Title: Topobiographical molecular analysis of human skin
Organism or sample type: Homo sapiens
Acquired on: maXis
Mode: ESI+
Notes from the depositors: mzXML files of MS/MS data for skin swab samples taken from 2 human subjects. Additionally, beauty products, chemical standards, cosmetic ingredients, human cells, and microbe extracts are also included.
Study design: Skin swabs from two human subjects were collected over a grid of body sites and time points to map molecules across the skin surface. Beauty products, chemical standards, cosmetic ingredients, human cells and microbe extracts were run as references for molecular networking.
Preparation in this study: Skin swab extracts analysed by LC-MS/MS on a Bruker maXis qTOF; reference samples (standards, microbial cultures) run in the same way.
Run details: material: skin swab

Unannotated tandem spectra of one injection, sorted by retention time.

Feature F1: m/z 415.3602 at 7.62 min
mz <- c(366.4104, 396.4149, 233.1769, 115.1114, 291.2160, 175.1304, 173.1528, 309.2263, 115.0709, 397.4220, 117.0903, 367.4159, 177.1440, 289.2294, 349.2567, 97.0975, 93.0730, 97.0681, 239.1330, 313.1958, 364.3807, 108.0888)
intensity <- c(100, 91, 90, 89, 60, 58, 57, 57, 41, 39, 34, 34, 29, 29, 29, 26, 25, 25, 25, 25, 25, 24)

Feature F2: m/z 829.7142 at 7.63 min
mz <- c(173.1537, 231.1948, 115.1116, 289.2368, 174.1567, 175.1335, 232.1980, 117.0901, 309.2776, 233.1743, 347.2778, 291.2172)
intensity <- c(100, 45, 31, 16, 13, 10, 8, 7, 7, 7, 5, 4)

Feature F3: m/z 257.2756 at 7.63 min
mz <- c(163.0756, 89.0623, 173.1511, 103.0759, 101.0592, 139.1140, 149.1318, 191.1850, 201.1927, 112.0834, 131.1118, 97.0661, 121.0999, 156.8909, 167.1413, 166.1685, 113.0600, 130.0780, 145.1244, 237.1449, 149.0910, 209.1980)
intensity <- c(100, 81, 81, 62, 60, 52, 50, 50, 48, 46, 46, 44, 44, 44, 44, 42, 40, 38, 38, 38, 37, 37)

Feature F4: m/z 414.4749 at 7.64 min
mz <- c(396.4196, 397.4207, 117.0904, 378.4129, 173.1524, 175.1302, 398.4251, 115.1117, 233.1749, 379.3965, 412.3708, 239.1231, 116.1189, 315.2116, 97.0270, 311.2004, 394.7857, 95.0840, 101.0952, 115.0737, 118.0977, 144.0724)
intensity <- c(100, 43, 28, 14, 10, 10, 9, 8, 8, 7, 7, 7, 6, 6, 5, 5, 5, 5, 5, 5, 5, 5)

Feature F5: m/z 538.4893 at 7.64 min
mz <- c(283.2625, 521.4067, 284.2643, 522.4087, 535.3278, 523.4096, 282.7271, 157.0945)
intensity <- c(100, 28, 20, 13, 6, 5, 4, 4)

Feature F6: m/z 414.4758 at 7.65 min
mz <- c(396.4193, 117.0913, 175.1331, 397.4221, 173.1526, 115.1099, 291.2206, 234.1763, 141.9588, 379.4079, 123.1127, 310.1649, 378.4128, 366.4048, 239.1227)
intensity <- c(100, 36, 28, 24, 19, 8, 7, 7, 5, 5, 5, 5, 4, 4, 4)

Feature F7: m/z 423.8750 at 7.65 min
mz <- c(173.1513, 214.1535, 115.1120, 243.1782, 185.1329, 231.1944, 233.1753, 175.1286, 349.2615, 405.3193, 289.2364, 117.0881, 415.3156, 270.2187, 369.2614, 331.2099, 359.2075, 313.2069, 405.3467, 371.2383, 356.7774, 232.1956)
intensity <- c(100, 44, 39, 29, 26, 26, 21, 19, 18, 18, 16, 16, 14, 13, 13, 11, 11, 10, 10, 10, 9, 9)

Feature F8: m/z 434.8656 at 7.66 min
mz <- c(426.3065, 423.8284, 115.1128, 243.1757, 426.8090, 272.1993, 173.1519, 283.2631, 424.3214, 231.1974, 214.1544, 233.1750, 347.2729, 433.2639, 185.1371, 203.1112, 272.7017, 117.0905, 289.2399, 284.2623, 231.0927, 249.0951)
intensity <- c(100, 85, 79, 63, 62, 59, 54, 48, 41, 40, 38, 38, 31, 29, 28, 26, 26, 24, 24, 23, 23, 23)

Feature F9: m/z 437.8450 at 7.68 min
mz <- c(434.7963, 426.3059, 427.3030, 243.1714, 426.8116, 173.1516, 185.1323, 254.1437, 404.2277, 214.1675, 415.8340, 272.7069, 330.2438, 429.2973, 302.9022, 395.1059, 301.2125, 406.7859, 95.0863, 174.9098, 233.1693, 408.1143)
intensity <- c(100, 66, 65, 62, 60, 46, 40, 40, 40, 38, 38, 37, 37, 37, 34, 34, 32, 32, 31, 31, 31, 31)

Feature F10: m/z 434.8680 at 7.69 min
mz <- c(173.1533, 426.3068, 426.8076, 423.8274, 231.1931, 424.3319, 214.1554, 272.7014, 272.1961, 243.1768, 427.3083, 429.2752, 115.1092, 249.1004, 369.2607, 405.2132, 273.1581, 298.7454, 404.3554, 415.3045, 301.7177, 302.7117)
intensity <- c(100, 98, 92, 71, 66, 62, 56, 46, 36, 33, 31, 30, 29, 27, 25, 25, 25, 23, 22, 22, 21, 21)

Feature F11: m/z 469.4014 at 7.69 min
mz <- c(450.3869, 239.1470, 453.3365, 449.3885, 175.0991, 425.3390, 135.1213, 261.1114, 445.2868, 133.0859, 145.0932, 153.9315, 447.2802, 111.1193, 127.1469, 177.1148, 301.2503, 353.2298, 118.1020, 121.1003, 227.1758, 344.3261)
intensity <- c(100, 99, 91, 87, 59, 43, 41, 37, 37, 36, 36, 36, 36, 34, 34, 34, 34, 34, 31, 31, 31, 31)

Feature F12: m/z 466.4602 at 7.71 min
mz <- c(449.3837, 239.1478, 450.3934, 133.0847, 221.1358, 177.1124, 195.1108, 445.2829, 449.4821, 110.0676, 109.1082, 211.2468, 271.2622, 434.7922, 299.2945, 434.2907, 452.3421, 405.3588, 177.1572, 186.1358, 411.3216, 446.7800)
intensity <- c(100, 32, 28, 21, 10, 7, 7, 7, 7, 6, 6, 6, 6, 6, 6, 6, 6, 6, 5, 5, 5, 5)

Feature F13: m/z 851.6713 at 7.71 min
mz <- c(847.6572, 848.6602, 849.6588, 173.1536, 174.1539, 231.1951, 289.2345, 831.6264, 115.1102, 117.0925, 291.2416, 737.5239)
intensity <- c(100, 99, 30, 23, 12, 11, 11, 9, 8, 6, 6, 6)

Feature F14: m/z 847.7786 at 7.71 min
mz <- c(173.1527, 231.1954, 829.6262, 289.2371, 115.1120, 175.1306, 233.1722, 232.1977, 347.2755, 291.2200, 830.6292, 405.3252, 349.2595, 117.0914, 307.2445, 174.1573, 191.1630, 831.6263, 406.3342, 621.4138, 159.1342, 523.3718)
intensity <- c(100, 57, 34, 31, 29, 21, 18, 15, 15, 12, 11, 10, 10, 9, 8, 8, 7, 7, 7, 7, 7, 7)

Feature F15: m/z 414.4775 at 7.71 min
mz <- c(396.4186, 397.4283, 412.3663, 367.2669, 175.1335, 173.1525, 378.4106, 192.0932, 109.0978, 117.0977, 118.0955, 379.2709, 284.9445, 412.4151, 366.4184, 182.1000, 398.4221, 105.0676, 115.0751, 233.1755, 392.3009, 399.4211)
intensity <- c(100, 29, 17, 12, 11, 9, 8, 6, 6, 6, 6, 6, 6, 6, 5, 5, 5, 5, 5, 5, 5, 5)

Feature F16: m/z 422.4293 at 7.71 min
mz <- c(405.3547, 195.1207, 406.3598, 133.0848, 317.3047, 299.3016, 213.2519, 407.3603, 115.1157, 134.0913, 339.2868, 166.1275, 255.2859, 318.6909, 117.0932, 291.2346, 365.1412, 107.0731, 173.1525, 196.1235, 377.3250, 386.2952)
intensity <- c(100, 39, 38, 16, 12, 9, 8, 8, 8, 7, 7, 7, 7, 7, 7, 7, 7, 6, 6, 6, 6, 6)

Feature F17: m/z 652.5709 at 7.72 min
mz <- c(337.1049, 338.1071, 309.2769, 339.1141, 310.2850, 95.0862)
intensity <- c(100, 25, 23, 9, 9, 5)

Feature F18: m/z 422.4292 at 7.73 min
mz <- c(405.3600, 195.1234, 133.0849, 406.3603, 177.1122, 173.1540, 211.2409, 317.3094, 299.2902, 174.1612, 204.1704, 233.1754, 168.9041, 155.0783, 407.3688, 420.2650, 388.3300, 151.0945, 141.1734, 183.0995, 246.2255, 275.2093)
intensity <- c(100, 29, 20, 18, 13, 10, 10, 9, 8, 6, 6, 6, 6, 6, 6, 6, 6, 5, 5, 5, 5, 5)

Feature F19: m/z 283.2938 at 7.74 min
mz <- c(247.2419, 265.2533, 135.1151, 121.1020, 163.1446, 109.1021, 195.1736, 191.1762, 149.1304, 181.1607, 167.1438, 111.0826, 137.1326, 177.1635, 139.1111, 205.1957, 151.1080, 97.0995, 123.1172, 97.0662, 266.2582, 153.1268)
intensity <- c(100, 82, 73, 69, 59, 52, 44, 42, 40, 36, 33, 32, 32, 32, 31, 30, 29, 29, 29, 28, 28, 27)

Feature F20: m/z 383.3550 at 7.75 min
mz <- c(339.2224, 359.1954, 109.0999, 366.3647, 368.1669, 105.0697, 107.0846, 340.1816, 365.3455, 118.9809, 245.2251, 191.0064, 277.1256, 325.2445, 115.0773, 227.0741, 257.2321, 381.1385, 123.1128, 171.0321, 202.0340, 223.1664)
intensity <- c(100, 78, 67, 59, 59, 57, 54, 54, 54, 52, 52, 50, 50, 50, 48, 48, 48, 48, 46, 46, 46, 46)

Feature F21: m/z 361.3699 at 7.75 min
mz <- c(163.0753, 105.0325, 164.0784, 106.0361)
intensity <- c(100, 29, 13, 5)

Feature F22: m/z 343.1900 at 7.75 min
mz <- c(163.0755, 105.0334, 164.0776, 106.0379, 121.1026, 163.1074, 192.9181, 226.0925, 242.2422, 311.2286, 168.9971, 166.0072, 215.0384, 279.1848, 321.2090, 93.0960, 173.1316, 315.0494, 340.2908, 341.1756, 112.9967, 153.0916)
intensity <- c(100, 64, 34, 8, 7, 7, 7, 7, 7, 7, 6, 6, 6, 6, 6, 6, 6, 6, 6, 6, 5, 5)

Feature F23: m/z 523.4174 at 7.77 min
mz <- c(521.2090, 336.1737, 521.3349, 267.9421, 126.0887, 226.2598, 283.1584, 502.1277, 337.1089, 391.3563, 189.1123, 248.1383, 267.1161, 500.1694, 520.4307, 215.1811, 309.2785, 521.3881, 131.0822, 175.0912, 205.1401, 218.1486)
intensity <- c(100, 86, 81, 72, 69, 64, 64, 64, 61, 61, 58, 58, 58, 58, 58, 56, 56, 56, 53, 53, 53, 53)

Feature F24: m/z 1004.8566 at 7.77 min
mz <- c(157.1244, 215.1692, 163.1084, 166.0736, 205.1173, 215.0266, 122.0714, 165.1040, 972.6898, 220.1204, 240.0900, 255.1143, 337.1076, 159.1376, 291.2102, 717.3600, 1002.7628, 273.2039, 987.7083, 987.6476, 968.6833)
intensity <- c(100, 65, 54, 50, 48, 46, 44, 44, 44, 42, 42, 42, 42, 40, 40, 40, 40, 35, 35, 33, 31)

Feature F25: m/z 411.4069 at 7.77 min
mz <- c(396.4219, 147.1167, 169.1013, 163.0692, 195.2140, 155.0831, 191.1849, 141.0694, 117.0671, 133.0929, 144.9160, 111.1148, 243.0504, 123.1127, 149.0619, 159.1225, 246.8778, 249.1760, 135.1167, 195.1001, 205.1942, 313.2660)
intensity <- c(100, 31, 31, 27, 27, 26, 26, 25, 24, 24, 24, 23, 23, 21, 21, 21, 21, 21, 20, 20, 20, 20)

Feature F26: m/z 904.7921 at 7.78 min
mz <- c(231.1933, 173.1519, 115.1134, 291.2142, 347.2805, 175.1281, 389.2550, 454.9360, 888.6579, 121.0981, 901.4858, 133.0815, 445.2349, 481.3372, 239.1391, 275.0871, 494.5650, 543.2562, 811.6251, 261.0359, 343.2166, 117.0899)
intensity <- c(100, 82, 78, 75, 71, 65, 59, 59, 55, 53, 51, 49, 49, 49, 47, 47, 47, 47, 47, 45, 45, 43)

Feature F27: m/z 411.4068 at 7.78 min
mz <- c(107.0481, 396.4193, 211.1532, 378.4132, 107.0841, 181.0955, 191.1795, 91.0528, 199.1196, 230.0467, 266.1326, 159.1201, 197.1355, 217.1133, 295.2110, 377.2286, 391.3407, 396.3318, 93.0694, 145.1028, 196.1235, 199.1421)
intensity <- c(100, 100, 81, 67, 60, 60, 60, 58, 58, 56, 53, 51, 51, 51, 51, 51, 51, 51, 49, 49, 49, 49)

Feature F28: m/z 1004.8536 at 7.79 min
mz <- c(224.1594, 987.7253, 215.1636, 646.1204, 217.1627, 279.1414, 165.0811, 329.1896, 323.0965, 194.1239, 201.1278, 137.1279, 291.2244, 499.3162, 701.4161, 261.1644, 283.0849, 301.1951, 522.3534, 728.4683, 130.0757, 331.2539)
intensity <- c(100, 97, 84, 84, 81, 81, 78, 78, 75, 72, 72, 66, 66, 66, 66, 62, 62, 62, 62, 62, 59, 59)

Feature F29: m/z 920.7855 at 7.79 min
mz <- c(677.9721, 789.9882, 433.9405, 565.9714, 321.9290, 454.9321, 299.9261, 657.9761, 678.9898, 453.9485, 236.9603, 248.9139, 250.9094, 451.9425, 247.9296, 808.0019, 232.9234, 523.9511, 566.9549, 177.9838, 675.9845, 320.9151)
intensity <- c(100, 94, 59, 39, 31, 31, 30, 29, 28, 26, 24, 23, 23, 22, 22, 22, 19, 19, 19, 19, 19, 18)

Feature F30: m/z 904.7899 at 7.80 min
mz <- c(173.1534, 115.1120, 887.6790, 231.1960, 174.1577, 159.1359, 347.2797, 412.4233, 548.4683, 289.2356, 465.3332, 249.2045, 116.1119, 175.1302, 319.2237, 902.1527, 217.1749, 349.2776, 450.3510, 615.3056, 117.0866, 291.1940)
intensity <- c(100, 57, 57, 55, 37, 33, 28, 27, 27, 24, 24, 23, 22, 22, 22, 21, 20, 20, 20, 20, 19, 19)

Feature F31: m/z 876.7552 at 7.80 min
mz <- c(859.6486, 153.1014, 175.1360, 514.2290, 177.1173, 678.9780, 146.0696, 184.0720, 267.0091, 416.8158, 621.2379, 742.3898, 173.1499, 323.2361, 329.2077, 521.3726, 524.4232, 563.4173, 822.5883, 523.3625, 874.3647, 874.5490)
intensity <- c(100, 55, 47, 45, 43, 43, 41, 39, 39, 39, 39, 39, 37, 37, 37, 37, 37, 37, 37, 31, 29, 29)

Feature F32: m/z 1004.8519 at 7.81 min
mz <- c(215.1659, 523.3583, 175.1308, 295.2350, 157.1197, 221.1335, 273.1970, 221.1572, 283.3058, 987.7248, 95.0843, 117.0887, 370.9531, 417.2096, 785.5066, 958.4442, 988.6291, 248.0947, 414.4284, 471.3400, 589.2664, 804.3746)
intensity <- c(100, 92, 83, 83, 81, 72, 72, 67, 64, 64, 61, 61, 61, 61, 61, 61, 61, 58, 58, 58, 58, 58)

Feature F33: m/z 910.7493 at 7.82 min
mz <- c(906.7021, 907.6960, 173.1517, 232.1989, 907.6327, 262.8765, 563.3746, 301.2779, 384.2347, 505.3463, 908.6908, 288.0269, 485.3410, 539.3152, 174.1638, 661.3193, 181.0846, 237.1755, 250.1468, 447.2831, 602.4178, 115.1079)
intensity <- c(100, 52, 20, 18, 15, 15, 14, 12, 12, 12, 12, 12, 12, 12, 11, 11, 11, 11, 11, 11, 11, 10)

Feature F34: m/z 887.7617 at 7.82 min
mz <- c(173.1525, 231.1948, 115.1115, 289.2365, 175.1337, 117.0890, 232.1989, 349.2560, 174.1551, 233.1749, 407.3113, 348.2813, 217.1777, 157.1275, 546.3329, 599.4427, 463.3733, 347.2718, 159.1406, 275.2124, 465.3362, 590.2607)
intensity <- c(100, 51, 36, 31, 26, 21, 17, 16, 16, 11, 11, 10, 10, 9, 9, 8, 8, 8, 7, 7, 7, 7)

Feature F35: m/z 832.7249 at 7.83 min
mz <- c(815.6026, 337.1137, 231.1953, 527.9756, 523.3608, 209.0685, 488.3021, 592.3735, 689.2950, 233.1742, 184.1151, 298.7400, 313.3154, 356.7773, 366.2884, 435.2524, 775.5546, 179.0809, 459.3101, 503.3091, 524.3956, 267.2039)
intensity <- c(100, 72, 59, 54, 49, 46, 44, 44, 44, 43, 38, 38, 38, 38, 38, 38, 38, 36, 36, 36, 36, 34)

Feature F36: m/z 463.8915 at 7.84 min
mz <- c(455.3275, 214.1542, 173.1528, 272.2003, 452.8463, 243.1755, 455.8276, 115.1114, 453.3480, 456.8290, 233.1744, 185.1341, 117.0903, 461.3705, 301.2162, 175.1295, 453.8411, 272.6952, 301.7154, 231.1966, 429.2821, 454.8511)
intensity <- c(100, 52, 50, 49, 42, 40, 34, 28, 24, 21, 18, 16, 16, 14, 14, 13, 13, 12, 12, 11, 10, 10)

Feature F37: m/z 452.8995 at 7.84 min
mz <- c(173.1530, 231.1944, 233.1740, 115.1110, 214.1570, 243.1771, 327.7586, 289.2359, 272.1962, 269.7188, 175.1320, 298.7400, 299.2423, 405.3237, 270.2157, 272.6983, 115.0740, 349.2670, 444.3451, 117.0905, 185.1354, 358.7779)
intensity <- c(100, 55, 47, 43, 32, 23, 23, 22, 21, 19, 18, 17, 16, 15, 15, 14, 13, 13, 13, 13, 12, 12)

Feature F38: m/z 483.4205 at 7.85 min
mz <- c(227.1258, 141.1133, 189.1116, 267.1454, 481.3955, 154.0968, 239.2313, 454.8850, 112.0876, 171.1031, 480.4347, 435.3570, 151.0981, 195.1224, 239.1329, 481.3471, 98.0736, 117.0908, 315.2397, 142.1127, 228.9624, 436.3627)
intensity <- c(100, 83, 77, 73, 73, 67, 65, 62, 60, 58, 58, 50, 48, 46, 44, 44, 42, 40, 40, 38, 37, 35)

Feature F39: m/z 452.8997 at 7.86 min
mz <- c(173.1532, 214.1545, 115.1111, 117.0904, 231.1955, 233.1748, 269.7212, 243.1757, 185.1356, 291.2147, 175.1302, 270.2211, 272.1984, 289.2399, 298.7414, 405.3148, 347.2773, 193.1436, 241.2017, 301.2179, 249.2061, 232.1940)
intensity <- c(100, 39, 38, 31, 30, 27, 27, 21, 18, 18, 18, 17, 15, 15, 14, 12, 12, 11, 11, 10, 9, 8)

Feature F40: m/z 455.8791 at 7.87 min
mz <- c(173.1531, 214.1550, 243.1760, 117.0912, 185.1348, 175.1330, 231.1949, 115.1113, 272.1955, 233.1760, 347.2794, 453.8532, 452.8485, 289.2338, 453.3519, 301.2167, 232.1993, 269.7204, 429.2836, 234.1789, 193.1397, 327.7530)
intensity <- c(100, 68, 41, 40, 38, 38, 35, 34, 29, 26, 26, 22, 20, 18, 18, 16, 16, 15, 15, 15, 13, 13)

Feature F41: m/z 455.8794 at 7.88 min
mz <- c(173.1529, 214.1542, 231.1964, 115.1108, 185.1341, 243.1768, 233.1754, 453.3522, 117.0910, 272.1956, 175.1323, 301.2171, 429.2859, 452.8510, 453.8522, 291.2186, 232.2001, 193.1437, 289.2361, 387.2812, 270.7243, 290.2369)
intensity <- c(100, 92, 84, 69, 69, 52, 44, 43, 34, 27, 27, 27, 27, 25, 25, 18, 18, 17, 17, 17, 16, 16)

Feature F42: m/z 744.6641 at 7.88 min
mz <- c(727.5551, 728.5575, 503.3079, 313.3162, 397.2470, 337.1122, 133.0871, 117.0931, 145.1269, 463.4101, 261.7111, 159.1378, 402.3593, 656.9048, 729.5678, 191.1027, 357.3376, 134.0881, 269.7223, 314.2842, 113.1299, 176.1400)
intensity <- c(100, 60, 41, 31, 30, 29, 27, 26, 26, 24, 23, 22, 22, 22, 22, 22, 22, 21, 21, 21, 20, 20)

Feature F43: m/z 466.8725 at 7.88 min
mz <- c(455.3272, 463.8374, 456.3338, 464.3434, 455.8271, 173.1532, 243.1751, 214.1541, 115.1114, 465.3532, 301.2179, 231.1972, 174.1550, 464.8484, 272.1946, 272.7003, 185.1321, 456.8315, 215.1588, 301.7170, 371.2444, 457.3345)
intensity <- c(100, 96, 89, 88, 84, 67, 60, 54, 52, 43, 40, 40, 38, 36, 34, 34, 29, 29, 21, 20, 19, 19)

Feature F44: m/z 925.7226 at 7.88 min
mz <- c(922.0121, 923.0156, 677.9763, 678.9749, 789.9938, 565.9617, 321.9266, 566.9543, 924.0272, 790.9905, 453.9673, 299.9222, 433.9415, 545.9594, 227.1221, 473.9206, 664.2682, 253.1812, 497.1332, 283.0417, 342.9260, 478.1674)
intensity <- c(100, 55, 22, 16, 15, 13, 12, 11, 11, 11, 9, 7, 7, 7, 6, 6, 6, 6, 6, 6, 6, 6)

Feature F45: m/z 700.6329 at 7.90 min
mz <- c(683.5273, 684.5337, 313.3052, 357.3396, 133.0855, 595.4874, 163.0763, 685.5361, 441.2711, 205.1317, 371.2457, 177.1130, 697.9507, 343.1496, 98.1032, 208.8071, 309.1948, 327.2591, 507.9768, 175.0963, 270.2906, 338.1014)
intensity <- c(100, 45, 43, 32, 24, 23, 20, 20, 18, 13, 13, 13, 12, 12, 11, 11, 11, 11, 11, 11, 11, 11)

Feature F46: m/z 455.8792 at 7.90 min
mz <- c(173.1532, 214.1533, 231.1964, 243.1761, 117.0899, 185.1322, 115.1118, 175.1311, 272.1974, 174.1565, 453.3546, 289.2369, 233.1737, 453.8488, 269.7175, 365.2809, 301.2194, 429.2825, 311.2189, 299.2412, 116.1151, 215.1226)
intensity <- c(100, 71, 40, 29, 28, 26, 25, 24, 19, 17, 17, 17, 16, 13, 13, 12, 12, 9, 9, 9, 9, 8)

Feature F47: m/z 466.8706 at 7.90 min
mz <- c(455.8287, 455.3311, 464.3407, 214.1564, 456.3307, 463.8438, 115.1107, 173.1534, 464.8460, 243.1784, 231.1949, 185.1346, 272.1961, 289.2379, 215.1351, 244.1743, 272.7011, 311.2265, 301.2108, 291.2225, 429.2878, 174.1552)
intensity <- c(100, 94, 69, 55, 48, 48, 47, 39, 37, 29, 25, 25, 24, 17, 16, 16, 14, 14, 13, 13, 12, 12)

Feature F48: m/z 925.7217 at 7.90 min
mz <- c(922.0114, 923.0093, 247.9313, 565.9650, 250.9162, 677.9785, 790.9918, 321.9369, 451.9515, 924.0229, 229.9155, 789.9875, 453.9617, 231.0098, 678.9720, 922.4175, 369.2587, 657.9648, 454.9322, 594.6600, 123.1216, 227.9296)
intensity <- c(100, 41, 16, 16, 12, 10, 9, 8, 8, 7, 7, 6, 6, 6, 6, 5, 5, 5, 5, 5, 5, 5)

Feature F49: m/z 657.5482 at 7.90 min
mz <- c(639.5101, 233.1782, 415.2559, 357.3358, 175.1337, 221.1306, 371.2289, 401.2114, 95.0901, 463.4142, 640.4963, 117.0941, 310.1983, 347.1692, 341.1278, 642.5123, 647.5011, 651.3315, 229.1310, 307.2499, 402.3610, 411.3258)
intensity <- c(100, 46, 32, 30, 28, 25, 25, 24, 20, 20, 19, 18, 16, 16, 15, 15, 15, 15, 14, 14, 14, 14)

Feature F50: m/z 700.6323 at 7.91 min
mz <- c(683.5309, 684.5284, 133.0858, 177.1099, 343.1571, 163.0718, 358.3434, 265.1637, 357.3326, 685.5295, 309.1985, 313.3040, 354.2246, 108.0888, 469.3565, 357.1643, 686.5538, 213.1068, 309.2815, 269.2979, 432.2216, 465.2949)
intensity <- c(100, 50, 29, 26, 18, 17, 16, 15, 15, 15, 15, 12, 12, 11, 11, 11, 11, 11, 10, 10, 10, 10)

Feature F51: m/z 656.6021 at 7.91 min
mz <- c(639.5042, 640.5064, 313.3111, 221.1367, 357.3340, 415.2462, 233.1751, 339.1140, 337.1187, 177.1134, 283.1792, 309.1877, 641.5399, 595.4694, 143.1076, 327.2173, 401.3722, 105.0309, 453.3516, 641.5006, 101.0952, 156.1050)
intensity <- c(100, 32, 27, 22, 19, 16, 11, 11, 10, 10, 10, 10, 9, 8, 8, 8, 8, 7, 7, 7, 6, 6)

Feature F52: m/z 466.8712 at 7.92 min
mz <- c(455.8317, 464.3438, 455.3283, 243.1761, 463.8407, 214.1568, 117.0914, 173.1530, 185.1330, 456.8336, 115.1139, 301.2239, 456.3322, 174.1581, 231.1920, 272.7045, 465.3400, 464.8463, 233.1723, 175.1307, 186.1304, 429.2809)
intensity <- c(100, 79, 69, 65, 50, 46, 45, 40, 39, 37, 36, 36, 34, 31, 26, 25, 21, 19, 18, 18, 18, 17)

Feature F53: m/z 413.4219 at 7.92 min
mz <- c(411.3631, 395.3668, 397.4316, 93.0711, 127.0775, 192.1429, 173.1264, 119.0807, 248.1541, 253.2032, 274.2437, 325.1691, 105.0726, 133.0975, 177.1281, 197.1328, 201.1279, 213.1612, 301.2884, 394.4067, 411.1645, 171.1101)
intensity <- c(100, 20, 17, 9, 8, 8, 8, 7, 7, 7, 7, 7, 7, 7, 7, 7, 7, 7, 7, 7, 7, 6)

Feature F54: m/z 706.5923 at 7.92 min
mz <- c(365.1356, 366.1385, 703.4292, 463.3157, 519.0508)
intensity <- c(100, 22, 5, 4, 4)

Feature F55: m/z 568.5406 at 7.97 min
mz <- c(551.4525, 552.4561, 133.0852, 327.2020, 177.1125, 313.3110, 357.3361, 553.4601, 221.1375, 358.3427)
intensity <- c(100, 38, 26, 21, 20, 12, 10, 7, 6, 4)

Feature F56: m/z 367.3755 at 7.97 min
mz <- c(365.1363)
intensity <- c(100)

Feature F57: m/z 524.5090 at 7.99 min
mz <- c(507.4256, 508.4290, 283.1747, 133.0858, 177.1119, 313.3102, 509.4292, 357.3351)
intensity <- c(100, 38, 21, 15, 10, 9, 8, 6)

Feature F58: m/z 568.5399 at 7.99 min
mz <- c(551.4529, 552.4551, 327.2003, 133.0858, 177.1107, 313.3088, 221.1329, 265.1621, 357.3353, 445.3873, 117.0892, 553.4584, 205.1404, 553.5228)
intensity <- c(100, 26, 24, 16, 12, 12, 11, 6, 6, 5, 5, 5, 4, 4)

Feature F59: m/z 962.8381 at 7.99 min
mz <- c(962.8435, 173.1542, 289.2311, 233.1713, 945.7299, 311.2919, 297.1308, 231.1962, 537.3691, 944.6701, 405.3190, 117.0942, 121.1026, 174.1535, 305.2008, 348.2891, 514.3285, 767.8486, 895.5477, 907.1154, 958.6786, 115.1179)
intensity <- c(100, 98, 95, 91, 81, 74, 63, 58, 53, 53, 51, 47, 47, 47, 47, 47, 47, 47, 47, 47, 47, 44)

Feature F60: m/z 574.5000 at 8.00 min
mz <- c(337.1039, 261.1117, 365.1335, 339.1370, 366.0186, 226.9514, 121.1004, 371.6851, 137.0186, 262.1049, 278.2224, 481.3944, 553.3497, 337.1591, 362.1075, 509.9776, 366.1406)
intensity <- c(100, 96, 86, 39, 37, 34, 31, 31, 30, 29, 29, 29, 29, 27, 27, 27, 21)

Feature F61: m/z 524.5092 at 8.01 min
mz <- c(507.4258, 508.4279, 283.1746, 133.0858, 177.1109, 313.3107, 221.1378, 509.4297, 357.3356, 265.1652)
intensity <- c(100, 29, 22, 12, 11, 10, 8, 8, 6, 5)

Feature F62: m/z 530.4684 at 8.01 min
mz <- c(215.1627, 93.0692, 327.2914, 157.1207, 127.0326, 309.2261, 425.3442, 234.2026, 241.1603, 206.9581, 245.1410, 198.1026, 365.1364, 105.0289, 333.2458, 442.3241, 158.1281, 273.2078, 408.2990, 510.4254, 99.0784, 107.9669)
intensity <- c(100, 64, 54, 41, 37, 37, 37, 36, 36, 33, 33, 31, 31, 30, 30, 30, 29, 29, 29, 29, 27, 27)

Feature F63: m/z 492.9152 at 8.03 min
mz <- c(484.3468, 484.8481, 481.8699, 482.3712, 231.1935, 115.1116, 173.1530, 214.1545, 490.3851, 485.3554, 482.8767, 298.7415, 243.1738, 233.1743, 117.0898, 490.8816, 330.2360, 185.1328, 429.2793, 407.2944, 299.2414, 406.3324)
intensity <- c(100, 100, 99, 63, 61, 55, 52, 48, 45, 31, 29, 27, 26, 25, 24, 23, 20, 19, 19, 18, 17, 17)
